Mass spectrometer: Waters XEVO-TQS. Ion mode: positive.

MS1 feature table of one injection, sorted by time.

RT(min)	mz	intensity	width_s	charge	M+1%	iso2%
5.40	284.280	9.1e7	20	-	-	-
5.40	285.100	8.9e7	18	-	-	-
5.40	285.037	8.7e7	18	2	22	-
5.40	285.163	8.7e7	18	-	-	-
5.40	285.226	8.0e7	18	2	22	-
5.40	284.910	7.9e7	26	2	43	-
5.40	284.974	7.8e7	20	2	32	-
5.40	284.784	7.6e7	18	-	-	-
5.40	284.721	7.4e7	24	-	-	-
5.40	284.847	7.3e7	24	-	-	-
5.40	285.289	7.2e7	18	-	-	-
5.40	284.595	7.0e7	20	-	-	-
5.40	285.352	5.2e7	20	2	36	-
5.40	227.122	2.7e7	22	-	-	-
5.40	226.870	2.6e7	20	-	-	-
5.40	226.996	2.6e7	24	-	-	-
5.40	227.185	2.6e7	20	-	-	-
5.40	226.743	2.3e7	20	-	-	-
5.40	285.982	2.0e7	28	-	-	-
5.43	226.680	2.4e7	20	-	-	-
5.43	227.311	2.4e7	20	-	-	-
5.43	227.248	2.4e7	20	-	-	-
5.43	227.374	1.7e7	16	-	-	-
5.46	272.748	6.1e7	28	-	-	-
5.46	339.609	1.8e7	32	-	-	-
5.46	340.491	1.8e7	12	-	-	-
5.46	339.861	1.7e7	32	-	-	-
5.46	340.428	1.6e7	20	-	-	-
5.50	272.811	6.6e7	30	-	-	-
5.53	222.080	6.9e7	10	-	-	-
5.53	273.000	6.8e7	30	2	32	-
5.53	222.206	6.8e7	10	-	-	-
5.53	222.017	6.6e7	10	-	-	-
5.53	273.189	6.6e7	30	-	-	-
5.53	221.954	6.5e7	10	-	-	-
5.53	273.063	6.4e7	30	-	-	-
5.53	272.874	6.4e7	30	2	54	-
5.53	222.143	6.4e7	12	-	-	-
5.53	273.126	6.3e7	30	-	-	-
5.53	221.891	6.3e7	12	-	-	-
5.53	221.828	6.0e7	12	-	-	-
5.53	221.765	5.8e7	12	-	-	-
5.53	273.252	5.7e7	32	-	-	-
5.53	221.702	5.5e7	10	-	-	-
5.53	273.315	5.5e7	30	-	-	-
5.53	222.269	5.3e7	12	-	-	-
5.53	221.639	4.8e7	12	-	-	-
5.53	221.576	4.8e7	10	-	-	-
5.53	222.332	4.2e7	12	-	-	-
5.53	221.513	4.1e7	8	-	-	-
5.53	268.274	2.5e7	24	-	-	-
5.53	273.441	2.4e7	24	-	-	-
5.57	244.452	7.7e7	30	-	-	-
5.57	150.107	1.7e7	42	-	-	-
5.57	487.685	1.7e7	20	-	-	-
5.57	149.917	1.7e7	12	-	-	-
5.57	357.001	1.6e7	10	-	-	-
5.60	322.847	2.6e7	44	-	-	-
5.60	322.784	2.6e7	38	-	-	-
5.60	323.036	2.6e7	44	-	-	-
5.60	322.910	2.4e7	44	-	-	-
5.60	322.721	2.3e7	38	-	-	-
5.60	317.931	1.9e7	14	-	-	-
5.63	172.670	4.5e7	54	-	-	-
5.63	172.607	4.3e7	48	-	-	-
5.63	173.300	4.3e7	52	-	-	-
5.63	172.544	3.7e7	48	-	-	-
5.63	173.363	2.7e7	40	-	-	-
5.70	362.672	1.8e7	18	-	-	-
5.73	323.099	2.6e7	44	-	-	-
5.73	322.973	2.6e7	50	-	-	-
5.73	323.162	2.4e7	44	-	-	-
5.73	302.618	2.4e7	14	-	-	-
5.73	302.681	2.3e7	10	-	-	-
5.73	303.059	2.2e7	18	-	-	-
5.73	302.744	2.2e7	14	-	-	-
5.73	303.185	2.1e7	14	-	-	-
5.77	302.051	1.3e8	28	2	23	-
5.77	302.177	1.3e8	28	-	-	-
5.77	301.736	1.3e8	26	-	-	-
5.77	302.240	1.3e8	24	-	-	-
5.77	301.610	1.3e8	28	-	-	-
5.77	301.484	1.1e8	24	-	-	-
5.77	302.303	1.1e8	24	2	20	-
5.77	301.421	8.6e7	24	-	-	-
5.77	321.901	2.8e7	30	-	-	-
5.77	321.712	2.5e7	22	-	-	-
5.77	321.775	2.5e7	22	-	-	-
5.77	322.594	2.5e7	38	-	-	-
5.77	322.657	2.4e7	30	-	-	-
5.77	302.996	2.4e7	18	-	-	-
5.77	322.531	2.1e7	28	-	-	-
5.80	301.925	1.3e8	28	2	36	-
5.80	301.799	1.3e8	26	-	-	-
5.80	301.673	1.3e8	28	-	-	-
5.80	301.547	1.2e8	24	-	-	-
5.80	331.543	7.9e7	28	-	-	-
5.80	331.480	6.1e7	24	-	-	-
5.80	331.417	4.8e7	24	-	-	-
5.80	215.211	2.5e7	18	-	-	-
5.80	215.337	2.2e7	12	-	-	-
5.80	151.934	1.7e7	12	-	-	-
5.83	172.481	2.8e7	42	-	-	-
5.83	214.895	2.7e7	14	-	-	-
5.83	215.274	2.6e7	18	-	-	-
5.83	215.147	2.4e7	16	-	-	-
5.83	303.122	2.2e7	18	-	-	-
5.83	374.518	2.0e7	10	-	-	-
5.87	259.640	7.8e7	44	-	-	-
5.87	373.006	5.7e7	10	-	-	-
5.87	357.064	5.7e7	8	-	-	-
5.87	357.001	5.7e7	8	-	-	-
5.87	372.943	5.6e7	8	-	-	-
5.87	373.069	5.6e7	10	-	-	-
5.87	356.748	5.5e7	8	-	-	-
5.87	372.817	5.5e7	8	2	73	-
5.87	357.190	5.4e7	8	-	-	-
5.87	356.875	5.3e7	8	-	-	-
5.87	356.938	5.3e7	8	-	-	-
5.87	372.880	5.3e7	10	-	-	-
5.87	356.812	5.3e7	8	-	-	-
5.87	373.132	5.3e7	10	-	-	-
5.87	357.253	5.3e7	8	-	-	-
5.87	357.127	5.3e7	8	-	-	-
5.87	356.685	5.3e7	8	-	-	-
5.87	372.754	5.2e7	8	-	-	-
5.87	372.628	5.1e7	8	-	-	-
5.87	372.691	5.1e7	10	-	-	-
5.87	356.622	5.0e7	8	-	-	-
5.87	373.195	4.9e7	8	-	-	-
5.87	373.258	4.7e7	8	-	-	-
5.87	372.565	4.6e7	8	-	-	-
5.87	341.058	4.1e7	34	-	-	-
5.87	372.502	4.0e7	8	-	-	-
5.87	341.247	3.8e7	50	-	-	-
5.87	299.404	3.7e7	20	-	-	-
5.87	299.467	2.7e7	18	-	-	-
5.87	340.491	2.6e7	20	-	-	-
5.87	215.021	2.4e7	16	-	-	-
5.87	334.693	2.4e7	26	-	-	-
5.87	299.530	2.3e7	14	-	-	-
5.90	259.892	8.6e7	48	2	32	-
5.90	260.081	8.5e7	44	-	-	-
5.90	260.144	8.3e7	44	-	-	-
5.90	259.955	8.0e7	48	2	35	-
5.90	260.018	8.0e7	48	-	-	-
5.90	259.829	7.7e7	48	-	-	-
5.90	259.703	7.5e7	44	-	-	-
5.90	259.766	7.5e7	48	-	-	-
5.90	259.577	6.6e7	46	-	-	-
5.90	259.514	6.1e7	44	-	-	-
5.90	260.333	4.7e7	48	-	-	-
5.90	259.451	4.5e7	50	-	-	-
5.90	300.602	2.9e7	18	-	-	-
5.90	214.958	2.6e7	14	-	-	-
5.90	214.832	2.5e7	18	-	-	-
5.90	215.084	2.5e7	14	-	-	-
5.90	214.706	2.4e7	14	-	-	-
5.90	132.333	2.2e7	70	-	-	-
5.90	305.769	1.9e7	18	-	-	-
5.93	260.207	7.8e7	48	-	-	-
5.93	260.270	6.6e7	48	-	-	-
5.93	261.405	2.5e7	22	-	-	-
5.97	222.269	3.3e7	14	-	-	-
5.97	221.702	2.8e7	14	-	-	-
5.97	222.332	2.6e7	14	-	-	-
6.00	341.184	3.5e7	36	-	-	-
6.00	341.310	2.7e7	28	-	-	-
6.03	340.995	3.8e7	40	-	-	-
6.07	320.641	1.3e8	60	-	-	-
6.07	361.916	1.3e8	28	2	64	-
6.07	362.168	1.3e8	28	2	28	-
6.07	361.979	1.3e8	26	-	-	-
6.07	362.231	1.3e8	26	-	-	-
6.07	362.105	1.3e8	26	-	-	-
6.07	321.271	1.3e8	56	2	19	-
6.07	320.578	1.3e8	58	-	-	-
6.07	320.515	1.3e8	58	-	-	-
6.07	362.294	1.3e8	26	-	-	-
6.07	320.452	1.2e8	58	-	-	-
6.07	321.334	1.1e8	56	2	25	-
6.07	362.357	1.1e8	30	-	-	-
6.07	165.044	9.8e7	10	-	-	-
6.07	165.107	9.6e7	10	-	-	-
6.07	164.981	9.3e7	10	-	-	-
6.07	165.170	9.3e7	10	-	-	-
6.07	164.855	9.1e7	10	-	-	-
6.07	165.233	9.1e7	10	-	-	-
6.07	164.918	9.0e7	10	-	-	-
6.07	125.463	8.8e7	12	-	-	-
6.07	164.792	8.4e7	10	-	-	-
6.07	164.729	8.4e7	10	-	-	-
6.07	181.052	8.4e7	12	-	-	-
6.07	181.178	8.2e7	12	-	-	-
6.07	180.926	7.9e7	12	-	-	-
6.07	180.863	7.9e7	12	-	-	-
6.07	181.115	7.8e7	12	-	-	-
6.07	96.091	7.8e7	10	-	-	-
6.07	180.989	7.8e7	12	-	-	-
6.07	180.800	7.7e7	12	-	-	-
6.07	96.028	7.7e7	10	-	-	-
6.07	165.296	7.6e7	10	-	-	-
6.07	143.048	7.6e7	10	-	-	-
6.07	180.737	7.5e7	12	-	-	-
6.07	95.965	7.5e7	10	-	-	-
6.07	164.666	7.4e7	8	-	-	-
6.07	96.154	7.4e7	10	-	-	-
6.07	142.985	7.3e7	10	-	-	-
6.07	96.217	7.3e7	10	-	-	-
6.07	143.174	7.2e7	10	-	-	-
6.07	142.922	7.1e7	10	-	-	-
6.07	95.839	7.0e7	10	-	-	-
6.07	180.674	7.0e7	8	-	-	-
6.07	142.858	7.0e7	10	-	-	-
6.07	143.237	7.0e7	10	-	-	-
6.07	95.902	6.9e7	8	-	-	-
6.07	181.241	6.9e7	10	-	-	-
6.07	164.603	6.9e7	8	-	-	-
6.07	164.539	6.9e7	8	-	-	-
6.07	143.111	6.7e7	10	-	-	-
6.07	95.776	6.6e7	10	-	-	-
6.07	143.300	6.4e7	10	-	-	-
6.07	95.713	6.4e7	8	-	-	-
6.07	142.795	6.3e7	10	-	-	-
6.07	142.669	6.2e7	10	-	-	-
6.07	96.280	6.1e7	10	-	-	-
6.07	180.611	6.0e7	10	-	-	-
6.07	142.732	6.0e7	10	-	-	-
6.07	142.606	5.9e7	10	-	-	-
6.07	95.650	5.8e7	8	-	-	-
6.07	181.304	5.8e7	8	-	-	-
6.07	165.359	5.5e7	8	-	-	-
6.07	180.548	5.2e7	8	-	-	-
6.07	96.343	5.0e7	8	-	-	-
6.07	125.904	5.0e7	8	-	-	-
6.07	125.967	4.9e7	8	-	-	-
6.07	126.156	4.9e7	8	-	-	-
6.07	180.485	4.9e7	8	-	-	-
6.07	94.957	4.8e7	8	-	-	-
6.07	142.543	4.8e7	8	-	-	-
6.07	126.219	4.8e7	8	-	-	-
6.07	126.030	4.8e7	8	-	-	-
6.07	95.587	4.7e7	8	-	-	-
6.07	126.282	4.6e7	8	-	-	-
6.07	124.454	4.6e7	8	-	-	-
6.07	126.093	4.4e7	8	-	-	-
6.07	94.894	4.3e7	8	-	-	-
6.07	95.209	4.3e7	8	-	-	-
6.07	95.083	4.3e7	8	-	-	-
6.07	95.020	4.3e7	8	-	-	-
6.07	95.146	4.2e7	8	-	-	-
6.07	143.363	4.2e7	10	-	-	-
6.07	125.715	4.2e7	8	-	-	-
6.07	94.831	4.1e7	8	-	-	-
6.07	95.272	4.0e7	8	-	-	-
6.07	94.768	3.8e7	8	-	-	-
6.07	125.652	3.8e7	8	-	-	-
6.07	94.705	3.7e7	8	-	-	-
6.10	415.350	2.8e7	34	-	-	-
6.10	344.272	2.5e7	18	-	-	-
6.17	283.524	1.3e8	20	-	-	-
6.17	283.461	1.3e8	22	-	-	-
6.17	284.343	1.3e8	18	-	-	-
6.17	285.289	2.6e7	14	-	-	-
6.20	174.497	1.3e8	18	-	-	-
6.20	175.380	1.3e8	18	-	-	-
6.23	299.404	1.2e8	12	2	46	-
6.23	298.396	9.6e7	14	-	-	-
6.23	301.106	6.4e7	12	-	-	-
6.23	300.917	6.1e7	12	-	-	-
6.23	300.854	6.0e7	12	-	-	-
6.23	300.980	6.0e7	14	-	-	-
6.23	300.728	5.4e7	10	-	-	-
6.23	300.035	5.3e7	10	-	-	-
6.23	300.665	5.2e7	10	-	-	-
6.23	300.602	5.1e7	10	-	-	-
6.23	300.224	5.0e7	8	-	-	-
6.23	300.161	5.0e7	8	-	-	-
6.23	300.476	4.2e7	10	-	-	-
6.27	300.791	5.9e7	12	-	-	-
6.27	301.043	5.9e7	12	-	-	-
6.27	301.169	5.8e7	14	-	-	-
6.27	299.972	5.6e7	10	-	-	-
6.27	301.232	5.3e7	14	-	-	-
6.27	300.098	5.3e7	10	-	-	-
6.27	301.295	5.0e7	10	-	-	-
6.27	300.539	4.8e7	10	-	-	-
6.27	318.120	4.6e7	20	-	-	-
6.27	414.972	4.5e7	38	-	-	-
6.27	300.287	4.2e7	8	-	-	-
6.27	414.783	4.2e7	38	-	-	-
6.27	414.594	4.1e7	36	-	-	-
6.27	317.931	4.1e7	10	-	-	-
6.27	415.224	4.0e7	36	-	-	-
6.27	300.413	4.0e7	8	-	-	-
6.27	415.287	3.6e7	36	-	-	-
6.27	414.531	3.4e7	34	-	-	-
6.27	317.553	3.1e7	8	-	-	-
6.30	415.098	4.5e7	36	-	-	-
6.30	414.657	4.2e7	36	-	-	-
6.30	317.868	4.2e7	20	-	-	-
6.30	415.035	4.1e7	36	-	-	-
6.30	414.846	4.1e7	36	-	-	-
6.30	415.161	4.0e7	36	-	-	-
6.30	414.720	3.9e7	36	-	-	-
6.30	317.805	3.9e7	22	-	-	-
6.33	173.048	8.5e7	14	-	-	-
6.33	172.985	8.3e7	16	-	-	-
6.33	173.111	8.3e7	14	-	-	-
6.33	173.174	8.2e7	14	-	-	-
6.33	172.733	8.1e7	14	-	-	-
6.33	172.922	8.0e7	14	-	-	-
6.33	173.237	8.0e7	14	-	-	-
6.33	172.796	8.0e7	14	-	-	-
6.33	172.859	7.8e7	14	-	-	-
6.33	267.013	6.7e7	16	-	-	-
6.33	172.670	6.7e7	12	-	-	-
6.33	174.434	6.7e7	12	-	-	-
6.33	268.148	6.5e7	8	-	-	-
6.33	268.211	6.5e7	8	-	-	-
6.33	434.064	6.5e7	28	-	-	-
6.33	433.875	6.3e7	30	-	-	-
6.33	434.127	6.2e7	28	-	-	-
6.33	172.607	6.2e7	14	-	-	-
6.33	434.190	6.2e7	28	-	-	-
6.33	173.300	6.1e7	12	-	-	-
6.33	433.938	6.0e7	30	-	-	-
6.33	434.001	6.0e7	30	-	-	-
6.33	433.686	5.8e7	36	-	-	-
6.33	433.812	5.8e7	30	2	84	-
6.33	434.253	5.7e7	34	-	-	-
6.33	433.749	5.7e7	30	-	-	-
6.33	172.544	5.6e7	12	-	-	-
6.33	433.623	5.5e7	30	-	-	-
6.33	433.560	5.0e7	34	-	-	-
6.33	433.497	4.9e7	32	-	-	-
6.33	321.460	4.5e7	54	-	-	-
6.33	433.434	4.4e7	36	-	-	-
6.33	318.057	4.2e7	22	-	-	-
6.33	317.742	3.6e7	20	-	-	-
6.37	245.650	1.3e8	10	-	-	-
6.37	245.587	1.3e8	14	-	-	-
6.37	244.578	1.3e8	18	-	-	-
6.37	246.343	1.3e8	10	-	-	-
6.37	245.524	1.3e8	10	-	-	-
6.37	245.398	1.2e8	16	-	-	-
6.37	245.461	1.1e8	12	-	-	-
6.37	244.515	1.1e8	18	-	-	-
6.37	246.406	9.8e7	8	-	-	-
6.37	114.118	8.1e7	14	-	-	-
6.37	114.055	8.0e7	14	-	-	-
6.37	113.929	8.0e7	14	-	-	-
6.37	113.866	7.9e7	14	-	-	-
6.37	113.803	7.9e7	14	-	-	-
6.37	114.181	7.9e7	12	-	-	-
6.37	113.992	7.8e7	12	-	-	-
6.37	113.740	7.6e7	14	-	-	-
6.37	113.677	7.2e7	10	-	-	-
6.37	131.514	3.8e7	12	-	-	-
6.40	343.326	1.3e8	14	-	-	-
6.40	275.332	1.3e8	8	-	-	-
6.40	274.702	1.3e8	8	-	-	-
6.40	274.639	1.3e8	8	-	-	-
6.40	342.507	1.3e8	8	-	-	-
6.40	202.480	1.3e8	10	-	-	-
6.40	274.575	1.3e8	6	-	-	-
6.40	305.139	1.2e8	56	2	32	-
6.40	305.076	1.2e8	58	-	-	-
6.40	203.930	1.2e8	8	2	43	-
6.40	204.182	1.1e8	8	-	-	-
6.40	304.950	1.1e8	80	-	-	-
6.40	204.119	1.1e8	8	-	-	-
6.40	275.395	1.1e8	6	-	-	-
6.40	203.866	1.1e8	8	-	-	-
6.40	203.993	1.1e8	8	-	-	-
6.40	203.614	1.1e8	8	-	-	-
6.40	204.056	1.1e8	8	-	-	-
6.40	204.245	1.1e8	8	-	-	-
6.40	343.389	1.1e8	18	-	-	-
6.40	203.803	1.1e8	8	-	-	-
6.40	203.740	1.1e8	8	-	-	-
6.40	274.512	1.0e8	6	-	-	-
6.40	203.677	1.0e8	8	-	-	-
6.40	204.308	1.0e8	8	-	-	-
6.40	204.371	7.8e7	8	-	-	-
6.40	114.244	7.3e7	14	-	-	-
6.40	185.086	6.8e7	8	-	-	-
6.40	185.149	6.7e7	8	-	-	-
6.40	185.212	6.4e7	8	-	-	-
6.40	185.023	6.2e7	8	-	-	-
6.40	396.195	6.0e7	8	-	-	-
6.40	185.275	5.9e7	8	-	-	-
6.40	184.896	5.9e7	8	-	-	-
6.40	396.132	5.9e7	14	-	-	-
6.40	184.959	5.8e7	8	-	-	-
6.40	184.833	5.7e7	8	-	-	-
6.40	396.069	5.6e7	8	-	-	-
6.40	396.258	5.6e7	8	-	-	-
6.40	395.880	5.6e7	8	-	-	-
6.40	396.006	5.5e7	8	-	-	-
